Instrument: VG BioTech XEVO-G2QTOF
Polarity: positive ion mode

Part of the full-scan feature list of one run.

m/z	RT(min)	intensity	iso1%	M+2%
130.050	9.78	2.1e2	-	-
281.245	9.78	2.1e2	-	-
147.076	9.78	1.3e2	-	-
156.995	9.78	1.1e2	-	-
141.958	9.78	2.6e2	-	-
163.038	9.78	1.8e2	-	-
147.930	9.78	1.6e2	-	-
283.266	9.79	1.6e2	-	-
154.984	9.79	1.3e2	-	-
454.284	9.80	3.0e2	-	-
140.994	9.80	1.5e2	-	-
158.963	9.80	2.0e2	-	-
140.990	9.81	1.4e2	-	-
178.990	9.81	1.3e2	-	-
109.522	9.81	1.2e2	-	-
186.985	9.81	2.5e2	-	-
172.957	9.81	1.2e2	-	-
160.980	9.81	1.0e2	-	-
182.960	9.82	1.6e2	-	-
455.291	9.82	1.4e2	-	-
113.963	9.82	1.8e2	-	-
153.128	9.82	1.7e2	-	-
277.179	9.82	1.6e2	-	-
255.233	9.83	2.5e2	-	-
195.999	9.83	1.6e2	-	-
158.967	9.83	1.4e2	-	-
102.032	9.83	1.2e2	-	-
186.974	9.83	1.1e2	-	-
186.981	9.83	2.3e2	-	-
176.096	9.83	1.3e2	-	-
335.200	9.83	1.2e2	-	-
281.252	9.84	1.2e2	-	-
282.920	9.84	1.0e2	-	-
141.984	9.84	2.6e2	-	-
241.881	9.84	1.1e2	-	-
89.501	9.84	1.1e2	-	-
112.519	9.84	2.6e2	-	-
141.963	9.84	1.6e2	-	-
284.911	9.84	1.4e2	-	-
147.933	9.84	1.3e2	-	-
